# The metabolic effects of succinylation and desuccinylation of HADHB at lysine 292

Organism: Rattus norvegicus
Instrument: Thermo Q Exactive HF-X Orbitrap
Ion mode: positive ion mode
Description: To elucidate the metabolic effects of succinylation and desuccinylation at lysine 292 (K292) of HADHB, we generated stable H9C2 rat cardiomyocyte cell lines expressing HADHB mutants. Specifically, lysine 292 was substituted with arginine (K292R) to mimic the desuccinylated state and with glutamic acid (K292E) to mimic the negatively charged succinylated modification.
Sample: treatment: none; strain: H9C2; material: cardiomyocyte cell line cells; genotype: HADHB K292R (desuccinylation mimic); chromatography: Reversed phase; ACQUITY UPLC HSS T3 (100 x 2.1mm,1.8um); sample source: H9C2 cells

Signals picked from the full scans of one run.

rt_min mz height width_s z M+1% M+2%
4.06 114.0737 8.4e5 6 - - -
4.06 95.0691 7.3e5 3 - - -
4.06 75.0577 6.7e5 32 - - -
4.07 174.1855 1.4e6 5 - - -
4.07 317.1892 1.3e6 3 - - -
4.07 193.1227 9.3e5 26 - - -
4.07 329.1580 8.9e5 4 - - -
4.09 208.9923 1.8e6 7 - - -
4.09 878.5490 1.4e6 7 - - -
4.09 287.1135 1.2e6 4 - - -
4.09 147.0307 9.9e5 114 - - -
4.09 111.0158 6.8e5 7 - - -
4.11 302.9875 6.9e6 6 - - -
4.11 548.5437 5.9e6 6 2 37 -
4.11 548.2955 5.6e6 7 2 54 -
4.11 933.2841 4.4e6 4 - - -
4.11 209.9919 1.7e6 5 - - -
4.11 731.0569 1.3e6 6 - - -
4.11 468.1456 9.7e5 3 - - -
4.11 187.0647 6.3e5 5 - - -
4.12 234.9989 5.0e6 6 - - -
4.12 881.4897 3.9e6 6 1 40 -
4.12 882.3792 3.7e6 3 - - -
4.12 177.0115 1.7e6 6 - - -
4.12 933.6974 1.7e6 7 - - -
4.12 201.0061 1.5e6 5 - - -
4.12 255.1587 1.0e6 27 - - -
4.12 284.9962 9.8e5 4 - - -
4.12 111.5413 9.5e5 38 - - -
4.12 193.9731 7.3e5 5 - - -
4.13 149.0452 6.0e6 5 - - -
4.13 167.0554 3.5e6 5 - - -
4.13 192.0508 2.8e6 4 - - -
4.13 191.0551 2.2e6 4 - - -
4.13 242.0578 1.6e6 4 - - -
4.13 537.1657 8.8e5 26 - - -
4.13 121.0649 6.5e5 6 - - -
4.15 197.1178 4.3e6 7 - - -
4.15 832.8873 1.7e6 5 - - -
4.15 352.2112 1.3e6 9 - - -
4.15 271.1514 6.6e5 6 - - -
4.16 333.1480 2.8e6 6 - - -
4.16 282.1522 1.8e6 3 - - -
4.16 262.2370 1.2e6 4 - - -
4.17 313.1618 2.7e6 6 - - -
4.17 179.1069 1.2e6 13 - - -
4.17 562.5495 1.1e6 7 2 62 -
4.17 178.1028 9.4e5 4 - - -
4.17 83.0560 8.6e5 7 - - -
4.17 300.1625 8.1e5 3 - - -
4.17 171.0764 6.3e5 14 - - -
4.18 933.3482 3.1e6 6 - - -
4.18 274.1648 1.3e6 7 - - -
4.18 562.8000 1.2e6 7 - - -
4.18 146.0603 9.2e5 4 - - -
4.18 714.7214 8.8e5 8 - - -
4.20 264.0473 3.7e6 6 - - -
4.20 234.2066 2.4e6 6 - - -
4.20 110.0651 2.4e6 6 - - -
4.20 248.0762 2.3e6 6 - - -
4.20 216.1956 1.4e6 6 - - -
4.20 172.0397 1.1e6 4 - - -
4.20 268.0435 1.1e6 6 - - -
4.20 273.1683 9.9e5 3 - - -
4.20 218.9846 9.0e5 24 - - -
4.20 83.0549 7.9e5 6 - - -
4.20 195.0054 6.6e5 27 - - -
4.20 129.0661 6.4e5 10 - - -
4.21 266.0479 2.8e6 7 - - -
4.21 488.1529 1.6e6 4 - - -
4.21 889.8977 1.6e6 4 2 76 -
4.21 166.0322 1.4e6 5 - - -
4.21 128.0756 1.0e6 6 - - -
4.22 89.0601 2.6e6 37 - - -
4.22 456.1276 2.5e6 6 - - -
4.22 172.9565 7.7e5 20 - - -
4.22 120.9664 6.6e5 21 - - -
4.22 279.1214 6.6e5 5 - - -
4.22 157.1222 6.5e5 6 - - -
4.22 132.0658 5.3e5 7 - - -
4.23 192.1025 2.4e6 5 - - -
4.23 793.4420 2.4e6 6 - - -
4.23 128.1075 5.9e5 7 - - -
4.25 199.0949 1.0e6 16 - - -
4.25 201.0889 1.0e6 24 - - -
4.25 214.9875 7.4e5 13 - - -
4.26 186.1180 1.8e6 22 - - -
4.26 177.1118 1.5e6 5 - - -
4.26 98.0606 8.1e5 44 - - -
4.27 290.1430 4.2e6 5 - - -
4.27 238.0899 2.9e6 4 - - -
4.27 304.1574 2.5e6 6 - - -
4.27 75.0577 6.6e5 8 - - -
4.28 278.9888 2.2e6 5 - - -
4.28 106.0502 6.5e5 11 - - -
4.28 202.9699 6.2e5 5 - - -
4.30 119.0493 1.6e6 5 - - -
4.30 557.9876 1.4e6 5 3 109 -
4.30 991.7337 1.4e6 3 - - -
4.30 183.1381 9.9e5 35 - - -
4.30 170.1177 7.2e5 3 - - -
4.30 138.0549 6.6e5 17 - - -
4.31 882.4924 1.9e6 11 - - -
4.31 793.5430 1.7e6 6 - - -
4.31 165.0911 5.8e5 5 - - -
4.32 225.0425 2.8e6 5 - - -
4.32 305.2219 9.1e5 4 - - -
4.32 182.0316 8.7e5 19 - - -
4.32 612.1815 7.3e5 5 - - -
4.32 186.0759 6.1e5 8 - - -
4.32 88.1127 5.9e5 5 - - -
4.33 257.1360 1.4e6 6 - - -
4.33 792.4156 9.9e5 4 - - -
4.33 193.1228 7.1e5 14 - - -
4.33 164.0666 6.9e5 8 - - -
4.33 98.0141 6.7e5 7 - - -
4.35 150.0911 2.1e6 5 - - -
4.35 882.2651 1.8e6 8 - - -
4.35 163.1122 9.7e5 13 - - -
4.35 95.0690 6.6e5 8 - - -
4.35 111.0441 6.2e5 13 - - -
4.36 881.7751 4.4e6 6 - - -
4.36 209.0381 2.2e6 4 - - -
4.36 89.0795 7.1e5 14 - - -
4.36 329.1574 6.9e5 8 - - -
4.36 537.1657 5.8e5 8 - - -
4.37 448.2110 1.0e6 10 - - -
4.37 262.1642 1.0e6 9 - - -
4.38 835.4295 3.6e6 5 - - -
4.38 216.1597 2.4e6 5 - - -
4.38 524.1751 1.2e6 4 - - -
4.38 170.1541 6.7e5 3 - - -
4.38 112.0508 6.2e5 19 - - -
4.38 99.5316 5.9e5 9 - - -
4.38 98.9808 5.2e5 14 - - -
4.38 85.0652 5.0e5 11 - - -
4.40 198.1483 1.5e6 5 - - -
4.40 177.1270 7.6e5 10 - - -
4.40 267.1203 5.8e5 6 - - -
4.41 881.4347 3.5e6 16 - - -
4.41 218.1210 2.2e6 5 - - -
4.41 267.1578 5.5e5 7 - - -
4.42 340.1579 7.9e5 4 - - -
4.43 589.2998 2.5e6 4 - - -
4.43 166.1058 9.9e5 4 - - -
4.43 229.1432 8.6e5 15 - - -
4.45 198.0047 3.1e6 6 - - -
4.45 684.1980 8.8e5 7 - - -
4.45 121.0284 6.7e5 22 - - -
4.46 183.0784 5.7e6 6 - - -
4.46 881.4904 3.1e6 18 - - -
4.46 604.2195 1.5e6 4 - - -
4.46 165.0911 5.2e5 5 - - -
4.47 126.0219 7.1e5 12 - - -
4.47 209.1533 6.7e5 7 - - -
4.47 144.0808 5.0e5 8 - - -
4.48 834.3084 1.1e6 8 - - -
4.48 85.0289 7.4e5 80 - - -
4.50 836.0440 2.2e6 12 - - -
4.50 163.0751 1.2e6 6 - - -
4.50 169.0857 1.0e6 17 - - -
4.50 117.0703 8.8e5 6 - - -
4.50 213.9826 7.4e5 21 - - -
4.51 173.1328 4.5e6 7 1 13 -
4.51 190.1594 3.6e6 7 - - -
4.51 991.5507 2.4e6 6 - - -
4.51 131.0856 1.6e6 6 - - -
4.51 210.0213 1.3e6 3 - - -
4.52 291.2364 2.9e6 5 - - -
4.52 187.0646 1.8e6 7 - - -
4.52 526.2228 8.8e5 4 - - -
4.52 130.4921 7.2e5 5 - - -
4.53 83.0667 1.1e6 9 - - -
4.53 130.1226 9.3e5 5 - - -
4.53 214.9875 6.6e5 5 - - -
4.53 152.9947 6.3e5 11 - - -
4.53 129.0661 5.9e5 12 - - -
4.55 144.1381 4.5e6 5 - - -
4.55 556.1447 1.6e6 3 - - -
4.55 239.1263 1.3e6 5 - - -
4.55 124.0587 6.9e5 8 - - -
4.56 793.6988 2.3e6 11 - - -
4.56 165.0113 1.3e6 4 - - -
4.56 89.0795 8.2e5 5 - - -
4.56 135.0806 7.5e5 8 - - -
4.57 171.1496 4.7e6 9 - - -
4.57 157.0249 3.8e6 5 - - -
4.57 793.7949 1.4e6 7 - - -
4.58 225.0426 1.4e6 4 - - -
4.58 755.9971 1.2e6 5 - - -
4.58 221.1153 7.7e5 10 - - -
4.58 182.0319 7.4e5 47 - - -
4.60 251.1645 1.5e6 14 - - -
4.60 180.0446 1.1e6 101 - - -
4.60 243.1571 1.1e6 4 - - -
4.60 172.1697 1.0e6 15 - - -
4.61 367.2369 1.3e6 5 - - -
4.61 233.1158 1.1e6 22 - - -
4.61 123.0493 8.2e5 5 - - -
4.61 81.0535 8.0e5 29 - - -
4.61 283.0296 7.4e5 3 - - -
4.61 267.1227 7.2e5 4 - - -
4.62 722.8834 1.3e6 5 2 74 -
4.62 228.1585 7.2e5 3 - - -
4.63 556.2326 1.0e6 4 - - -
4.63 115.0947 7.6e5 9 - - -
4.63 163.1120 6.6e5 4 - - -
4.65 173.0856 1.9e6 6 - - -
4.65 209.1176 1.4e6 7 - - -
4.65 89.0087 7.5e5 7 - - -
4.66 318.1738 1.0e6 3 - - -
4.66 218.9843 8.3e5 41 - - -
4.66 120.9663 7.8e5 8 - - -
4.66 253.1429 6.7e5 16 - - -
4.66 324.1800 6.4e5 6 - - -
4.67 934.2795 1.0e6 5 - - -
4.67 121.0649 5.8e5 6 - - -
4.68 882.6022 1.9e6 5 - - -
4.68 183.1016 5.4e5 5 - - -
4.70 171.1376 7.0e5 3 - - -
4.70 216.1598 6.6e5 9 - - -
4.70 97.0403 5.4e5 5 - - -
4.71 933.4677 4.9e6 4 - - -
4.71 269.1749 7.4e5 14 - - -
4.71 121.0234 5.8e5 8 - - -
4.72 335.1064 6.2e6 6 1 19 -
4.72 160.0430 5.6e6 6 - - -
4.72 176.0702 3.7e6 6 - - -
4.72 221.1539 6.2e5 10 - - -
4.72 114.0377 6.0e5 4 - - -
4.72 239.1272 5.7e5 5 - - -
4.73 177.1271 1.7e6 6 - - -
4.73 284.9723 6.3e5 8 - - -
4.73 126.0332 6.0e5 6 - - -
4.73 81.0453 5.6e5 5 - - -
4.75 835.1479 3.3e6 4 - - -
4.75 281.1375 1.9e6 7 - - -
4.75 291.2421 1.3e6 5 - - -
4.75 239.1987 8.2e5 5 - - -
4.75 133.0325 8.0e5 7 - - -
4.75 186.1489 6.5e5 8 - - -
4.76 705.5897 6.8e5 5 - - -
4.76 214.9874 6.6e5 13 - - -
4.76 89.0795 6.5e5 16 - - -
4.76 147.0804 6.3e5 6 - - -
4.77 242.1750 1.2e6 5 - - -
4.77 169.0857 1.1e6 10 - - -
4.77 83.0665 1.0e6 8 - - -
4.78 792.8953 7.6e5 5 - - -
4.80 89.0087 7.1e5 8 - - -
4.81 230.1751 6.7e6 5 - - -
4.81 212.1644 3.7e6 5 - - -
4.81 184.1694 1.0e6 5 - - -
4.81 186.1181 8.3e5 34 - - -
4.81 225.1480 6.3e5 14 - - -
4.81 106.0503 6.3e5 18 - - -
4.81 149.1324 5.6e5 7 - - -
4.81 88.0794 5.3e5 8 - - -
4.82 933.5748 2.2e6 11 - - -
4.82 598.8271 1.6e6 5 - - -
4.82 157.1222 1.4e6 7 - - -
4.82 287.0479 1.3e6 5 - - -
4.82 95.0688 5.6e5 10 - - -
4.83 835.1048 2.4e6 5 - - -
4.83 95.0496 1.9e6 6 - - -
4.85 367.1310 3.0e6 5 - - -
4.85 881.5486 2.3e6 7 - - -
4.85 881.7730 2.3e6 5 - - -
4.85 705.5893 9.8e5 5 - - -
4.85 251.0002 7.7e5 26 - - -
4.86 266.1325 1.1e6 4 - - -
4.86 113.0964 9.4e5 8 - - -
4.86 244.1901 9.4e5 4 - - -
4.86 124.0394 7.6e5 41 - - -
4.86 251.0472 7.5e5 24 - - -
4.86 209.1175 5.7e5 3 - - -
4.86 98.9808 5.1e5 7 - - -
4.87 132.0765 6.1e5 10 - - -
4.88 227.1635 1.1e6 6 - - -
4.90 249.1471 1.0e6 6 - - -
4.90 183.1382 7.6e5 30 - - -
4.91 232.1370 2.8e6 6 - - -
4.91 200.1644 1.9e6 10 - - -
4.91 123.0495 9.9e5 25 - - -
4.92 139.0177 6.6e6 220 - - -
4.92 188.1640 5.7e6 4 - - -
4.92 257.2224 3.4e6 3 - - -
4.92 209.1321 2.7e6 6 - - -
4.92 198.1856 2.5e6 4 - - -
4.92 208.1554 1.2e6 4 - - -
4.92 181.1589 9.1e5 4 - - -
4.92 152.9947 7.3e5 28 - - -
4.92 97.0402 6.5e5 16 - - -
4.92 178.1227 6.0e5 6 - - -
4.93 558.2482 1.3e6 3 - - -
4.93 307.5103 1.1e6 41 - - -
4.95 202.2162 2.0e6 7 - - -
4.95 144.1381 1.1e6 3 - - -
4.95 537.1657 6.7e5 26 - - -
4.95 83.0500 6.2e5 5 - - -
4.96 340.1578 1.7e6 4 - - -
4.96 180.1021 9.0e5 6 - - -
4.96 235.1326 8.8e5 12 - - -
4.96 213.9826 7.1e5 10 - - -
4.96 284.9719 6.3e5 18 - - -
4.96 163.1120 6.2e5 14 - - -
4.97 290.2680 3.3e6 7 - - -
4.97 237.1841 2.6e6 6 - - -
4.97 83.0644 2.1e6 11 - - -
4.97 83.0665 1.0e6 14 - - -
4.97 253.1432 6.1e5 9 - - -
4.98 881.6010 2.0e6 7 - - -
4.98 236.9568 1.2e6 83 - - -
4.98 197.1535 1.1e6 21 - - -
4.98 120.1020 6.7e5 12 - - -
5.00 159.1169 3.7e6 5 - - -
5.00 262.2370 2.6e6 7 - - -
5.00 881.4358 1.8e6 8 - - -
5.00 117.0703 9.4e5 5 - - -
5.00 102.5325 4.8e5 7 - - -
5.01 181.1222 2.9e6 11 - - -
5.01 153.1274 2.4e6 10 - - -
5.01 901.2099 1.9e6 5 - - -
5.01 199.1327 1.3e6 7 - - -
5.01 241.1425 7.1e5 7 - - -
5.01 251.0001 6.7e5 24 - - -
5.01 334.2947 6.5e5 5 - - -
5.01 210.0091 5.8e5 8 - - -
5.02 219.1746 1.8e6 13 - - -
5.02 258.1705 1.5e6 5 - - -
5.02 171.1377 1.1e6 20 - - -
5.02 560.2431 7.2e5 5 - - -
5.02 223.1328 6.4e5 6 - - -
5.02 195.0053 5.4e5 7 - - -
5.03 901.4685 2.5e6 6 - - -
5.03 900.9554 2.5e6 6 - - -
5.03 244.2270 6.5e5 4 - - -
5.05 241.1044 7.9e6 13 - - -
5.05 219.1224 2.0e6 11 - - -
5.05 257.0786 8.1e5 9 - - -
5.05 291.2525 7.0e5 7 - - -
5.05 233.1161 6.5e5 7 - - -
5.05 222.1122 6.5e5 22 - - -
5.05 186.0759 5.2e5 8 - - -
5.06 236.1487 3.7e6 12 - - -
5.06 145.0648 2.7e6 5 - - -
5.06 901.0566 1.3e6 12 - - -
5.06 211.1333 1.3e6 29 - - -
5.06 79.9903 8.3e5 30 - - -
5.06 228.1589 7.0e5 3 - - -
5.06 113.1075 6.6e5 12 - - -
5.07 163.0751 2.2e6 6 - - -
5.07 167.9932 1.8e6 4 - - -
5.07 193.1227 1.2e6 43 - - -
5.07 359.2368 1.2e6 6 - - -
5.07 229.1431 1.1e6 7 - - -
5.07 146.9803 1.0e6 86 - - -
5.07 318.1738 9.7e5 4 - - -
5.07 620.9327 7.6e5 20 - - -
5.07 141.1274 6.6e5 7 - - -
5.07 129.0913 5.6e5 8 - - -
5.07 525.3751 5.5e5 5 - - -
5.07 213.9826 5.5e5 5 - - -
5.08 300.2899 1.4e6 8 - - -
5.08 183.9885 9.0e5 5 - - -
5.08 206.1358 8.6e5 6 - - -
5.08 88.1127 6.2e5 8 - - -
5.08 172.1697 5.4e5 7 - - -
5.08 206.1468 5.0e5 5 - - -
5.10 684.1980 8.3e5 32 - - -
5.10 89.0088 5.9e5 9 - - -
5.11 119.0859 3.5e6 7 - - -
5.11 388.2256 2.8e6 5 - - -
5.11 269.1566 1.7e6 3 - - -
5.11 526.2552 1.3e6 3 - - -
5.11 242.1082 8.7e5 9 - - -
5.13 612.1815 7.4e5 41 - - -
5.15 221.1540 7.7e6 4 1 13 -
5.15 200.0133 5.8e5 7 - - -
5.16 563.7113 1.3e6 11 - - -
5.16 337.1902 1.3e6 5 - - -
5.16 111.0441 8.0e5 45 - - -
5.16 98.9808 5.5e5 18 - - -
5.17 209.1532 2.5e6 7 - - -
5.17 237.1485 2.4e6 7 - - -
5.17 255.1578 1.9e6 6 - - -
5.17 277.1419 1.4e6 5 - - -
5.17 219.1379 1.1e6 5 - - -
5.17 707.5354 1.0e6 7 - - -
5.17 133.1014 1.0e6 55 - - -
5.17 121.0284 7.5e5 23 - - -
5.17 391.2846 6.5e5 12 - - -
5.17 83.0500 6.3e5 5 - - -
5.17 256.2640 5.7e5 7 - - -
5.18 180.1747 7.7e6 4 - - -
5.18 163.1477 3.3e6 4 - - -
5.18 181.1586 2.8e6 4 - - -
5.18 245.1741 2.6e6 4 - - -
5.18 227.1649 2.3e6 5 - - -
5.18 124.1121 1.7e6 4 - - -
